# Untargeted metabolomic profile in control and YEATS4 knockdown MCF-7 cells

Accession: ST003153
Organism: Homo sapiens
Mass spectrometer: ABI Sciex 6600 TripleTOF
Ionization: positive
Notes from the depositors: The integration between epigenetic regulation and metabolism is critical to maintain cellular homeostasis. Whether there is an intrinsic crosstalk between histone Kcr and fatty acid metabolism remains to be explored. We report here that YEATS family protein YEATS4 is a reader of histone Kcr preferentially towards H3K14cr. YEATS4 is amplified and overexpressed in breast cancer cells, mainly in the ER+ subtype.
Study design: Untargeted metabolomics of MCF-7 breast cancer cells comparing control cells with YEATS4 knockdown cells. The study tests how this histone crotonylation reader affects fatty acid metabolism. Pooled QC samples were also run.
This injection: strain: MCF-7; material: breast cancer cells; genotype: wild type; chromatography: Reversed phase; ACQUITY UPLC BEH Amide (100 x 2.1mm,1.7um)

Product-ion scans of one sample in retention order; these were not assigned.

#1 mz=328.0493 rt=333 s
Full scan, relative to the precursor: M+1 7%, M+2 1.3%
164.036 100
120.006 40
62.982 8

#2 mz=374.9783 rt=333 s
128.958 100

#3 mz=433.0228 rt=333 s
104.995 100
187.003 90
269.010 6

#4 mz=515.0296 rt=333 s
269.008 100
187.003 81
104.996 19

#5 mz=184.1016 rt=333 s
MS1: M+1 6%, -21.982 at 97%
102.092 100
125.024 73
109.051 29
58.068 15
83.000 15
86.103 15
98.985 15
120.862 15
157.001 15
161.892 15

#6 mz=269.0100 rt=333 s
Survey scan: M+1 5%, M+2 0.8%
104.996 100

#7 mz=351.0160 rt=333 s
104.996 100
187.003 11

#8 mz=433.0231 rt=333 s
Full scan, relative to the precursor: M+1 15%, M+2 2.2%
104.996 100
187.003 87
269.008 5

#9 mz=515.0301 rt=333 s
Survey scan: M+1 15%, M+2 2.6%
269.010 100
187.001 70
104.995 17

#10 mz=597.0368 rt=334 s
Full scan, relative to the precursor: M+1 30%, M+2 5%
269.010 100
187.003 16

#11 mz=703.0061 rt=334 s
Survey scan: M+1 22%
292.970 100
374.977 42
456.981 33
538.985 14
128.958 12

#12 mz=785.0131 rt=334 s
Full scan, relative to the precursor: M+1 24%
538.991 100
456.987 69
292.970 51
374.977 44
620.999 43
703.013 9
269.010 8
128.956 5

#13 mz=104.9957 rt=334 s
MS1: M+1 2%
41.969 100
45.902 100
57.064 100
59.065 100
82.035 100
42.951 86
46.064 86
47.948 86
48.967 86
49.948 86

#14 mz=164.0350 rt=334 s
62.983 100

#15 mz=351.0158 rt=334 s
104.996 100
187.003 12

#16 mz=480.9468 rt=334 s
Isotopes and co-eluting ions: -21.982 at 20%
104.996 100
316.936 36
234.925 34
128.954 14
187.001 8

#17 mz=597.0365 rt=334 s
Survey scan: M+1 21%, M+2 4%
269.010 100
187.003 14
433.020 4

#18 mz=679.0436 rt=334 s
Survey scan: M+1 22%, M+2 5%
269.008 100
433.020 54
351.014 12
187.001 9
515.034 6

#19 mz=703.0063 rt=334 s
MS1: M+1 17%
292.973 100
374.977 44
456.984 39
538.994 15
269.008 13
128.956 11
186.999 4

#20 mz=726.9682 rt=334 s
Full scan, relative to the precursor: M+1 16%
480.946 100
562.949 60
292.970 54
398.940 54
316.928 23
456.981 18
128.954 16
374.986 13
644.953 11
269.010 10

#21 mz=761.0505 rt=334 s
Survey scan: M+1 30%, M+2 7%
433.023 100
269.008 62
515.031 61
351.014 10
186.999 5

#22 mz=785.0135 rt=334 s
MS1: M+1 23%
538.988 100
456.984 70
292.970 49
620.995 42
374.977 32
269.008 13
703.005 8
433.026 7
128.958 5
515.025 5

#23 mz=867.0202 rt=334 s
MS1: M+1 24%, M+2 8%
620.999 100
538.991 81
703.001 62
456.984 24
785.000 17
374.975 11
269.010 10
292.968 9

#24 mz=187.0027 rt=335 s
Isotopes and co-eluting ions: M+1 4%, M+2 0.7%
104.996 100

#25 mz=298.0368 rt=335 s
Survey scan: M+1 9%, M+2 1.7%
134.024 100

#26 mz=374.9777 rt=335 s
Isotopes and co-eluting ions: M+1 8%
128.958 100

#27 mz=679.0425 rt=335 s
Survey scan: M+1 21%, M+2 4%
269.008 100
433.023 60
351.014 12
515.028 7
187.001 7

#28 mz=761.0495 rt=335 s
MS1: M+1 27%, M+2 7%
433.023 100
269.008 75
515.028 59
351.014 11
187.001 6

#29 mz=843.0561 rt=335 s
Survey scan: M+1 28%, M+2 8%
515.028 100
433.020 35
269.005 11
597.035 11
351.014 6
679.048 5

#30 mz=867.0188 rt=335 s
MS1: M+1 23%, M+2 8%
620.999 100
538.991 86
703.005 68
456.987 27
785.008 22
269.010 13
374.977 12
292.973 12
515.025 10
433.020 8

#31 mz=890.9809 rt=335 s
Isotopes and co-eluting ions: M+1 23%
726.972 100
644.953 74
808.971 58
562.956 30
621.002 30
767.977 19
269.005 19
703.009 15
538.994 14
480.949 14

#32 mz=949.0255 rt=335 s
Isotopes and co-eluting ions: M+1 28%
785.008 100
702.998 69
620.992 52
867.025 34
538.988 20
269.008 11
456.978 6
949.030 4

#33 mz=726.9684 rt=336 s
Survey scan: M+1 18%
480.946 100
562.952 79
398.938 57
316.933 32
128.958 16
644.960 13
269.005 11
292.968 7
187.003 7
104.995 4

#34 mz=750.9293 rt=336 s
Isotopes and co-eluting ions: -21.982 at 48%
586.920 100
504.901 60
668.927 29
128.959 20
562.959 19
480.949 18
422.905 14
398.940 13
292.970 10
316.933 7

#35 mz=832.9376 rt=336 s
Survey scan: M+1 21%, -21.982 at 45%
668.924 100
586.924 55
750.925 53
504.907 17
709.923 13
128.956 7
422.914 5
269.010 4
832.946 4

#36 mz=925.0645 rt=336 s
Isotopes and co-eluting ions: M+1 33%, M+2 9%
515.025 100
597.035 67
679.037 41
433.017 38
761.045 16
269.010 10
843.059 6
668.927 5

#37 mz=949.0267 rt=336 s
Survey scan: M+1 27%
785.008 100
703.005 78
620.992 47
867.017 42
538.985 22
269.008 9
456.984 7
515.034 6
949.017 5
433.017 4

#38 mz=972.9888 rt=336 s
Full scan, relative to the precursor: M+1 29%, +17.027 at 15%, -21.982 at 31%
808.979 100
890.987 81
726.961 61
849.978 31
785.024 27
644.953 27
269.010 21
703.005 17
867.017 13
972.987 13

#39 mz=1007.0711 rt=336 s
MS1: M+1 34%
679.044 100
515.028 82
843.064 81
761.056 43
597.038 34
433.023 15
925.051 12
808.975 10
890.991 8
1007.061 6

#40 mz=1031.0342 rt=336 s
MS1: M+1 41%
867.021 100
785.016 74
949.025 55
703.001 45
621.006 16
1031.022 9
538.988 9
269.008 8
515.031 7
597.031 7

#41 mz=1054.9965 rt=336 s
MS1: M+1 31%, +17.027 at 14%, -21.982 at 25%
972.995 100
890.975 78
808.967 41
1054.986 38
867.017 27
931.984 26
726.968 22
785.012 19
1013.981 18
269.010 14

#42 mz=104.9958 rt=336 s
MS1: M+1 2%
60.086 100
66.044 100
77.979 100
95.953 100
41.024 86
42.959 86
44.027 86
53.067 86
58.089 86
58.976 86

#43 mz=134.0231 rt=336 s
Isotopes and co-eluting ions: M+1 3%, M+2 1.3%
85.090 100
90.930 100
95.067 100
122.104 100
42.975 86
43.919 86
47.007 86
47.915 86
49.910 86
53.054 86

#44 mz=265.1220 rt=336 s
122.075 100
144.051 18
81.045 9

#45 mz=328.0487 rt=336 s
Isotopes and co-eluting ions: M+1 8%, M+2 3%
164.035 100
120.004 41
62.983 16
122.073 9

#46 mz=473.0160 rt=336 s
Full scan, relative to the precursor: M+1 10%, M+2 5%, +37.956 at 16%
226.995 100
144.987 62
62.982 60
128.954 21
186.999 16
269.012 9
250.959 8
104.998 6
234.929 6
316.938 6

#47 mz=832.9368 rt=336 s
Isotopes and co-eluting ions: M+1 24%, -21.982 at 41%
668.920 100
586.917 47
750.925 45
504.904 14
709.931 14
292.968 5
128.956 4
250.959 4
832.933 4

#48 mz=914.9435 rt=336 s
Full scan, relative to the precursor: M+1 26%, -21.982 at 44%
750.928 100
832.929 86
668.927 77
586.903 28
791.942 25
873.937 12
914.944 12
709.919 9
128.958 7
504.910 7

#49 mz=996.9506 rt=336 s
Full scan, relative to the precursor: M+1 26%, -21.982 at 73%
914.944 100
832.929 88
750.917 53
996.949 38
668.916 24
873.941 21
955.930 20
586.913 9
915.429 9
956.461 9

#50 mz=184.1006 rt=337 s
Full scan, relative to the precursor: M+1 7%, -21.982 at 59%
58.068 100
83.003 100
111.007 100
53.060 50
95.022 50
102.100 50
125.003 50
139.097 50
40.960 43
42.940 43

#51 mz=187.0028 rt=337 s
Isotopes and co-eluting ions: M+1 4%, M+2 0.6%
104.995 100

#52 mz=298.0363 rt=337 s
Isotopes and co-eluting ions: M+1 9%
134.022 100

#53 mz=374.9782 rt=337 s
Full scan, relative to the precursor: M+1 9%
128.958 100

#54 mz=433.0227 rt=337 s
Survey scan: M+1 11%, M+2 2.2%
104.996 100
187.003 96
269.010 5

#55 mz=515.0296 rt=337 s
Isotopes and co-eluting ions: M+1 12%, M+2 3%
269.010 100
187.003 68
104.995 17

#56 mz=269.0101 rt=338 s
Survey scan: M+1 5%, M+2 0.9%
104.996 100

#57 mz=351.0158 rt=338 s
104.996 100
187.003 9

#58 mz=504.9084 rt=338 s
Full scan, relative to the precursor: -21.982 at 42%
340.895 100
128.956 33
422.906 17
316.926 9
234.927 7

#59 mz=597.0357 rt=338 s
269.008 100
187.001 19
104.996 7
351.016 5
433.020 4

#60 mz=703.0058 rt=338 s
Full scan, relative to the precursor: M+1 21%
292.973 100
374.978 61
456.981 47
269.008 28
538.998 23
128.953 15

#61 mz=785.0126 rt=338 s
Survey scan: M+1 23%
538.988 100
456.981 76
292.970 50
620.999 46
374.980 43
128.958 13
703.005 9

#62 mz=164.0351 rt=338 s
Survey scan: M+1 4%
62.983 100

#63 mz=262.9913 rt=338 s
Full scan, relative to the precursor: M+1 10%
104.993 100
62.983 72
166.098 29
181.011 29
174.965 14
234.109 14
236.887 14
242.776 14
46.909 12
180.858 12

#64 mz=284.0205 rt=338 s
120.006 100

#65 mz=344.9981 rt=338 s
104.995 100
141.988 30
128.956 15
239.003 12
209.981 7
71.096 5
112.954 5
160.007 5
164.032 5
166.045 5

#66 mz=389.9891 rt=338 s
128.956 100

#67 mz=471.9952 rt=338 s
128.955 100
307.980 19

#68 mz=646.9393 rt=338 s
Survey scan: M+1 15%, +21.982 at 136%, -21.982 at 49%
422.900 100
438.924 99
356.923 97
504.901 89
128.955 56
316.928 34
442.973 34
482.973 34
520.955 34
398.932 26

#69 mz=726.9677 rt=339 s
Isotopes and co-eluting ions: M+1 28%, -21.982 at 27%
480.952 100
562.949 76
398.935 67
120.007 22
128.959 22
316.928 22
543.877 22
644.949 22
257.839 15
438.924 15

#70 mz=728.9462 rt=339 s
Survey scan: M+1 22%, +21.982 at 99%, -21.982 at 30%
504.917 100
586.924 91
520.949 45
438.930 43
602.956 28
624.738 28
120.011 21
128.959 21
422.903 21
562.942 21

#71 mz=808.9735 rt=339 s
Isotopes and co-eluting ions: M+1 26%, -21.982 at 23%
644.960 100
562.969 78
746.867 70
726.972 63
480.955 51
316.938 25
422.891 25
482.976 25
504.917 25
568.351 25

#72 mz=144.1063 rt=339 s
58.066 100
113.033 86
59.075 33
126.043 21
112.025 13
70.997 9
72.005 5
85.016 5

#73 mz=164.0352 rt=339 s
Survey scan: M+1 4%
62.983 100
60.082 4

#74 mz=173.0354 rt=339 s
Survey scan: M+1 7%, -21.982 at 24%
62.985 100
60.084 50
68.051 50
70.071 50
73.907 50
80.095 50
87.039 50
92.963 50
109.889 50
114.083 50

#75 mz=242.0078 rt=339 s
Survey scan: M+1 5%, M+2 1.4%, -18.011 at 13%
62.982 100
120.006 79
117.987 7
98.978 5
129.108 5
141.994 5
144.927 5

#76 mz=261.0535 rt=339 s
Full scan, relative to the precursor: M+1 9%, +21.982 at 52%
120.006 100
164.036 84
62.982 20
86.102 7

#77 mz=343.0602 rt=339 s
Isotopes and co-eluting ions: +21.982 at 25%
164.034 100
120.004 33
62.983 14
128.958 8

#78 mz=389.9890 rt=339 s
128.958 100

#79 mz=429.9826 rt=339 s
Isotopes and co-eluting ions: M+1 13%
128.958 100
265.969 22
72.914 11
125.027 11
274.925 11
332.937 11
364.726 11
75.044 5
119.987 5
129.859 5

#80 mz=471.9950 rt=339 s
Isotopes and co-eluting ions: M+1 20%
128.958 100
307.988 10

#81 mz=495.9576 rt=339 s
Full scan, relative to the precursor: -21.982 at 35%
316.936 100
331.946 91
234.927 72
128.955 56
329.967 46
373.999 16
308.025 12
199.787 8
234.208 8
247.967 8

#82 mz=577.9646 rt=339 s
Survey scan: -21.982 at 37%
316.936 100
413.957 60
331.946 49
128.959 42
411.972 40
234.925 30
352.010 30
374.004 30
329.964 24
455.990 24

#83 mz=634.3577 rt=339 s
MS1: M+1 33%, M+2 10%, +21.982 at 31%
634.357 100
128.956 1
468.962 1
70.067 1
487.288 1
617.338 1

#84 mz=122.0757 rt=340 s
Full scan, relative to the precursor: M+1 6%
42.035 100
81.047 33
54.036 18
80.055 7
52.021 5

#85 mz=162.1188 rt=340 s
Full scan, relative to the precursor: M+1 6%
85.030 100
60.083 86
43.019 78
103.041 68
102.095 59
57.035 21
58.067 15
162.117 14
59.075 10
44.052 6

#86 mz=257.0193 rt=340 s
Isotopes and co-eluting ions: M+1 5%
103.044 100
60.082 79
85.029 67
120.009 64
102.093 64
162.119 27
62.982 23
58.065 21
59.073 13
43.019 8

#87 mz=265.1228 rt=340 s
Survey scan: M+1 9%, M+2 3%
122.076 100
144.053 16
81.047 7

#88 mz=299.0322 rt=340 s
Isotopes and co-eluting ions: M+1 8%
122.076 100
144.053 21
120.007 18
81.049 7

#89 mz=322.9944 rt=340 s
128.955 100
191.049 16
120.009 9
104.999 7
266.125 7
84.969 4
155.044 4
162.128 4
173.044 4

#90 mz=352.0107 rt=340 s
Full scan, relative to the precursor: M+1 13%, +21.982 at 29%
128.956 100
104.992 10
105.998 10
141.989 6

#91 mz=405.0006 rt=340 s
128.958 100
307.990 5
322.989 5

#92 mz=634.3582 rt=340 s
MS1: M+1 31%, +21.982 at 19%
634.357 100
487.288 1

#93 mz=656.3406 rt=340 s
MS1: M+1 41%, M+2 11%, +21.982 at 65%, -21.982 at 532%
656.338 100
634.354 68

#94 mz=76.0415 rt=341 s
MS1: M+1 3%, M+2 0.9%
43.006 100
42.008 50
54.009 50
64.881 50
40.886 25
41.119 25
42.163 25
45.851 25
47.018 25
48.416 25

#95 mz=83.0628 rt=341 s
42.034 100
56.049 14
83.060 10
40.946 5
43.045 5
66.038 5
80.056 5
41.910 4
47.012 4
47.921 4

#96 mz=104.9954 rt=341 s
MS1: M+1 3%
46.998 100
59.069 100
60.083 100
44.967 50
46.062 50
58.069 50
61.086 50
90.945 50
99.109 50
40.030 43

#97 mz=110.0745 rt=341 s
56.050 100
81.053 50
83.062 50
62.952 25
66.037 25
82.056 25
93.054 25
40.066 21
45.058 21
50.076 21

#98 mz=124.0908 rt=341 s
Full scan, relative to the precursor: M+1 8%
42.035 100

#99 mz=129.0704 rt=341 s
83.063 100
56.050 32
66.035 10
84.964 9
61.976 7

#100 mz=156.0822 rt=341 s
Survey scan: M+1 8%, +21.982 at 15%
83.062 100
96.058 94
110.075 83
93.046 45
56.051 18
82.054 17
95.060 11
81.048 10
66.036 9
69.047 5

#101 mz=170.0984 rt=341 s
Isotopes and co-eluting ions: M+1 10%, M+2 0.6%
124.091 100
83.063 48
96.069 23
109.077 19
97.078 15
81.048 13
56.050 13
68.051 8
95.059 4

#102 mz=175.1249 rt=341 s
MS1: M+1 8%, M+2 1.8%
70.066 100
60.058 10
116.071 6
71.051 5
124.088 5

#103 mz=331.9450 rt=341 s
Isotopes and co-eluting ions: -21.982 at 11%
128.956 100

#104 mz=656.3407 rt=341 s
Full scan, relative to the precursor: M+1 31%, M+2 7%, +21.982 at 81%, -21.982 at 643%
656.338 100
128.959 3
313.025 1
422.909 1
437.909 1
448.906 1
510.160 1
519.676 1
596.307 1
639.291 1

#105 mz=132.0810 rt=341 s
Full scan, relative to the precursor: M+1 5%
44.052 100
68.052 37
86.065 30
43.031 22
90.058 12
58.067 6
62.932 6
69.045 4
72.057 4

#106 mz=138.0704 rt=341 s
96.058 100
44.050 28
68.055 28
42.034 14
43.034 14
53.964 14
54.929 14
56.910 14
61.087 14
61.915 14

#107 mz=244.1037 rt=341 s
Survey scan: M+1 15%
72.082 100
70.067 4
83.060 4

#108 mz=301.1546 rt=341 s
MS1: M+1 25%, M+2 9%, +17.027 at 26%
120.006 100
70.066 55
62.988 18
72.086 18
141.984 18
155.091 18
160.002 18
65.933 9
66.937 9
69.924 9

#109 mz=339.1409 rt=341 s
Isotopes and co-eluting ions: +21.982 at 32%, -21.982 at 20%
120.004 100
309.133 100
282.111 80
62.982 40
195.020 40
252.107 40
53.937 20
94.059 20
98.976 20
105.139 20

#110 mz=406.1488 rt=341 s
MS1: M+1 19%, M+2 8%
406.148 100
388.137 39
128.959 11
339.136 8
62.980 6
203.072 6
226.079 6
305.099 6
90.052 3
114.047 3

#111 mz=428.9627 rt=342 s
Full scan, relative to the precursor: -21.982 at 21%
128.956 100
234.931 36
278.999 36
331.938 36
175.125 24
207.196 24
288.067 24
406.150 24
59.066 12
61.002 12

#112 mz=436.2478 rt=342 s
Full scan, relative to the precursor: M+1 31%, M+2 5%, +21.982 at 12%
436.243 100
287.161 42
329.969 19
128.958 18
120.084 14
419.217 13
272.145 11
304.191 11
362.700 8
401.215 8

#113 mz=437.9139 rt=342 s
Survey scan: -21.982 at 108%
128.958 100
340.895 85
287.955 80
436.249 80
234.929 48
120.081 32
245.138 32
250.957 32
287.156 32
331.987 32

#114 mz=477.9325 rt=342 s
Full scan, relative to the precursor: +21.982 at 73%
274.927 100
380.882 100
128.958 80
340.898 80
296.972 40
371.930 40
42.062 20
51.003 20
67.914 20
80.043 20

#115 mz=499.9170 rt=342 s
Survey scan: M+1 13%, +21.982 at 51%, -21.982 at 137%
331.979 100
340.893 84
287.945 67
128.955 50
437.906 50
484.689 50
349.988 33
375.961 33
381.112 33
40.931 17

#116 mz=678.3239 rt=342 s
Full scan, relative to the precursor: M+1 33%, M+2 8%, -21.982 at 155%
678.327 100
519.919 4
287.955 2
367.159 2
371.697 2
494.965 2
634.240 2
636.298 2
174.853 1
182.983 1

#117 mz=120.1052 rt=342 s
56.050 100
74.062 22
58.066 19
57.035 16
102.096 13
59.073 7

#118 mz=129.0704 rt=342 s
83.063 100
56.050 23
66.035 9
84.966 4
